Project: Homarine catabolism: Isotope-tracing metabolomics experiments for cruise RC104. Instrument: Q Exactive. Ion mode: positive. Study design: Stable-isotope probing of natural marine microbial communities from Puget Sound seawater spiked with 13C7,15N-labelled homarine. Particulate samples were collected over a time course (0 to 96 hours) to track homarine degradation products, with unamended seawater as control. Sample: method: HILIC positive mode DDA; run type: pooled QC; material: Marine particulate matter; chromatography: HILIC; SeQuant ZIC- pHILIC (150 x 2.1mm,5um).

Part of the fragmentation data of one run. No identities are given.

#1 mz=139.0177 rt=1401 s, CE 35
55.076 89
56.965 999
62.038 87
63.076 92
97.992 253
116.002 497
126.980 114
127.085 147
134.012 314

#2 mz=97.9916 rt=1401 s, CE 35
56.966 999

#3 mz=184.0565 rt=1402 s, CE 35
117.051 580
118.035 459
135.061 592
136.046 405
136.996 350
137.997 799
143.030 371
155.007 404
156.008 948
161.013 286
161.041 999
161.059 224
179.024 469
179.051 351

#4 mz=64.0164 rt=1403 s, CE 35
51.718 999
60.183 904

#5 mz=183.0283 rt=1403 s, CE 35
118.986 44
134.999 28
135.992 26
136.000 38
136.996 816
153.009 37
154.010 48
155.007 999
160.012 296
178.023 476

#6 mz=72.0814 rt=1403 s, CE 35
53.039 6
55.055 190
56.050 5
57.058 70
72.081 999

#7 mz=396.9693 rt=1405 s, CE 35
61.928 254
61.983 219
61.999 259
63.056 223
81.932 223
130.870 229
192.989 999
211.000 975
216.005 769
234.015 556
239.022 303
274.960 281
326.885 380
370.897 324

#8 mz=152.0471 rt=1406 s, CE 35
58.066 148
59.074 231
101.025 9
119.036 8
124.015 7
128.019 8
129.020 26
146.064 6
147.031 12
152.047 999

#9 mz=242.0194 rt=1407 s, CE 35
133.966 96
151.977 143
194.987 181
195.988 999
210.964 86
212.998 162
213.989 149
213.998 722
214.265 340
218.966 288
219.004 370
236.948 86
236.968 80
237.015 402

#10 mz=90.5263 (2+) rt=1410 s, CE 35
56.966 500
62.922 28
64.797 31
67.511 271
70.066 56
72.081 999
73.085 66
76.516 235
79.018 196
82.608 31
85.384 29
85.521 74
88.024 92
172.266 34

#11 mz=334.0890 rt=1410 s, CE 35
63.095 31
101.875 29
141.917 32
159.180 35
202.173 32
214.908 335
270.047 50
283.947 31
286.042 95
288.057 999
304.052 40
306.068 820
311.073 79
329.083 47

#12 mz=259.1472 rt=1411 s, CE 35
61.935 251
61.958 297
116.110 289
121.128 266
191.957 365
192.003 305
206.838 252
209.968 811
212.961 297
212.976 991
212.989 999
235.993 482
236.004 724
253.981 313

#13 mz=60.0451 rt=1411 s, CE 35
60.045 999

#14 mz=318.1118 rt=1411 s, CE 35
201.007 45
219.017 86
230.033 116
248.044 414
254.033 235
268.049 97
270.064 192
272.044 159
272.080 144
288.075 136
290.090 682
295.096 681
313.106 999
318.112 57

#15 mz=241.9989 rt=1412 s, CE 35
151.977 105
169.988 91
174.956 88
194.987 159
195.988 999
210.964 88
212.997 169
213.989 147
213.998 898
218.966 346
219.004 488
236.947 119
236.967 123
237.015 425

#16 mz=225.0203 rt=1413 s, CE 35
96.081 32
116.989 49
134.999 624
136.000 28
153.009 621
158.015 734
176.025 999
179.005 92
181.031 73
199.041 88
202.022 37
208.181 30
216.872 31
216.885 40

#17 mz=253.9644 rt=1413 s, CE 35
65.929 46
121.018 44
127.104 43
147.082 51
162.943 44
212.938 981
227.010 47
230.949 999
248.947 686
253.965 102

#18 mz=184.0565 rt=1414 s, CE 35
117.051 657
118.035 509
135.061 544
136.045 380
136.996 353
137.997 912
143.030 361
143.048 159
155.007 325
156.008 999
161.013 298
161.041 916
179.024 531
179.051 355

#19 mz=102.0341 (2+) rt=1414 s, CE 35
56.966 260
58.066 63
59.061 45
60.958 999
67.511 124
74.061 158
74.097 112
76.516 64
78.998 59
79.018 361
88.024 264
97.008 876
120.024 172
120.032 118

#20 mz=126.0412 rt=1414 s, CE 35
84.960 183
85.051 219
100.025 135
101.025 833
102.022 667
102.970 79
103.019 84
103.026 604
118.035 89
119.035 530
120.015 202
120.033 726
121.015 999
121.036 514

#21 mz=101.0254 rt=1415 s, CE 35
56.050 206
57.046 127
59.061 999
59.962 317
60.045 163
72.082 198
94.113 119
101.025 984

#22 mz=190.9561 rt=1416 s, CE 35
50.951 16
51.991 16
65.002 14
120.872 16
145.101 20
190.956 999

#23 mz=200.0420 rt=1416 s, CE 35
132.966 266
134.999 111
135.992 145
136.000 474
150.976 579
152.974 132
153.009 174
154.010 607
159.016 465
168.987 143
176.026 130
176.980 94
177.026 999
194.987 366

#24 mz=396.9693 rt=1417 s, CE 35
58.071 321
60.989 280
76.905 327
192.989 907
202.760 312
211.000 893
216.006 999
234.015 558
249.295 338
274.960 444
326.888 696
370.897 470

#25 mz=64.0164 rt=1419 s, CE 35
52.871 999
56.070 946

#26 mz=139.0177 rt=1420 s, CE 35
56.966 999
64.022 124
64.032 133
78.987 128
85.895 140
97.992 486
110.000 133
116.002 692
134.012 636

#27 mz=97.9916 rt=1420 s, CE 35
56.966 999

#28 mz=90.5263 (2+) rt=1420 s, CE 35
55.055 45
56.966 533
58.505 36
67.510 229
70.066 77
72.081 999
73.085 56
76.516 231
79.018 204
85.521 82
88.024 132
105.053 27
108.574 27
111.658 34

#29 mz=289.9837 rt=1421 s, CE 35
64.051 539
70.979 439
74.002 441
157.996 479
158.015 999
176.026 856
196.984 437
255.007 431
266.958 632
284.924 627

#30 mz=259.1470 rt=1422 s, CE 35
78.008 209
182.780 237
191.957 281
209.968 714
212.976 706
212.988 999
235.992 554
236.004 446
240.965 283
253.979 387

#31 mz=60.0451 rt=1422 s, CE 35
60.045 999
60.081 5

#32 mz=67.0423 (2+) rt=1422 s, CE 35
54.726 891
58.033 732
58.436 637
62.252 644
63.020 804
64.204 666
67.042 912
72.221 841
72.258 880
72.276 999
72.303 785
72.363 761
127.253 943

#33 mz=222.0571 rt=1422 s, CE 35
90.881 21
153.010 25
158.015 51
172.958 24
175.992 31
176.025 999
178.014 60
178.122 26
181.031 25
194.036 69
195.942 52
196.025 29
198.972 31
199.041 261

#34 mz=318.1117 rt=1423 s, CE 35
201.007 57
219.017 88
230.033 107
248.044 459
254.033 235
268.048 99
270.064 198
272.043 145
272.080 149
288.074 143
290.090 808
295.096 710
313.106 999
318.112 61

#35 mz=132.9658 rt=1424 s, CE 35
51.992 299
53.034 372
72.081 999
78.902 357
78.921 343
78.960 343
84.886 331

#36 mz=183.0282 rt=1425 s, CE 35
118.986 35
134.999 33
135.992 25
136.000 42
136.996 780
142.052 23
153.009 33
154.010 46
155.007 999
160.012 302
160.062 23
178.023 470

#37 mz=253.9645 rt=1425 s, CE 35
61.015 43
110.948 40
212.938 826
227.014 37
230.948 999
248.946 518
253.965 81

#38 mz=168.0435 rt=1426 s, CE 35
78.022 26
84.012 92
100.025 33
101.025 35
102.022 819
104.001 38
120.033 688
122.012 267
127.017 26
140.022 185
144.031 24
145.028 999
163.038 392
168.044 44

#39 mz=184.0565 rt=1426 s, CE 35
117.051 668
118.035 484
135.061 524
136.045 400
136.996 297
137.997 840
143.030 351
155.007 383
156.008 928
161.013 317
161.041 999
161.059 261
179.024 512
179.051 341

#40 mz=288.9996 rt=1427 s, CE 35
59.078 436
75.053 371
115.012 389
136.135 378
150.174 405
154.147 399
178.022 481
192.989 999
212.262 464
213.999 723
222.890 403
227.003 506

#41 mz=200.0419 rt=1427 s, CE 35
132.966 315
134.013 110
135.992 103
136.000 443
150.976 664
153.010 139
154.010 562
158.015 85
159.016 638
168.987 230
176.026 127
176.989 97
177.026 999
194.987 427

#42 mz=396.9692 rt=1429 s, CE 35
60.979 335
64.025 340
96.922 348
124.087 311
192.990 560
211.000 571
216.005 999
234.016 594
274.290 331
326.886 658
370.896 461

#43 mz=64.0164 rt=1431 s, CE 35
51.395 855
53.092 822
53.492 933
57.033 921
57.995 920
58.338 999
61.582 887
62.337 837

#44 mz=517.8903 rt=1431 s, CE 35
75.891 601
90.998 774
110.132 670
169.208 659
227.026 741
249.732 749
254.030 686
266.956 999
282.786 818
465.534 712

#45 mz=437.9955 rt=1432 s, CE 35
61.922 245
159.986 241
178.124 273
251.979 293
274.960 999
296.914 249
303.746 255
344.883 325
385.877 304

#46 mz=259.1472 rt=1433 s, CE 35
56.900 222
61.924 238
62.041 222
72.956 222
97.966 238
166.151 240
182.020 263
191.957 254
204.155 241
209.968 687
212.976 999
212.988 582
227.016 307
235.992 560

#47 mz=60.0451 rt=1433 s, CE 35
60.045 999

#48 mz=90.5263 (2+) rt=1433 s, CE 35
56.966 699
58.505 63
60.045 42
67.511 253
69.283 32
70.066 62
72.081 999
72.398 35
72.425 36
73.085 68
76.516 328
79.018 228
85.521 32
88.024 158

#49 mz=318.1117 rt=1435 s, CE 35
219.017 83
230.033 135
248.044 428
254.033 256
268.049 98
270.064 217
272.043 161
272.079 177
286.059 51
288.075 178
290.090 769
295.096 736
313.106 999
318.111 46

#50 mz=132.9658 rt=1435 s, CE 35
51.452 554
57.718 623
64.145 540
69.450 719
72.081 955
72.484 562
73.713 544
74.846 493
88.022 999
92.205 505
99.150 510
107.057 516
108.187 619

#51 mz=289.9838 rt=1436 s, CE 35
98.092 211
153.009 488
158.015 454
176.026 999
176.034 198
181.787 215
196.984 241
218.808 740
218.821 391
266.958 508

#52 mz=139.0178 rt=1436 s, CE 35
56.966 999
97.992 415
103.998 112
111.092 112
116.002 457
134.012 683

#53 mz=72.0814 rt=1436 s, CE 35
55.055 192
57.058 65
72.081 999

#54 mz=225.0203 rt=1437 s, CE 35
96.081 38
116.988 63
134.999 679
153.009 647
154.010 23
158.015 731
175.992 27
176.025 999
179.005 57
181.031 76
199.041 83
202.022 30
208.181 29
221.038 24

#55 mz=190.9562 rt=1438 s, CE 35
75.967 17
76.074 14
81.894 16
94.025 14
190.956 999

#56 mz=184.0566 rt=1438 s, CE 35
117.051 702
118.035 395
135.061 576
136.046 392
136.996 338
137.997 863
143.030 269
155.007 468
156.008 902
161.013 323
161.041 999
161.059 306
179.024 561
179.051 517

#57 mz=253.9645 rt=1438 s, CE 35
68.085 41
128.055 46
183.197 54
187.006 43
209.790 45
212.938 999
216.276 366
230.949 914
248.947 497
253.965 102

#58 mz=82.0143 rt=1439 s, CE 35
56.966 22
62.025 31
71.030 999
77.009 25
80.035 224
82.014 40

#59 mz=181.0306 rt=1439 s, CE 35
116.988 52
134.999 890
153.009 999
158.015 304
176.025 515

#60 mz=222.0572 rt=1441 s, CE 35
67.089 21
118.966 24
153.010 31
154.999 23
158.015 97
176.025 999
178.014 53
180.961 24
194.036 96
195.941 94
198.971 67
199.041 229
213.953 23
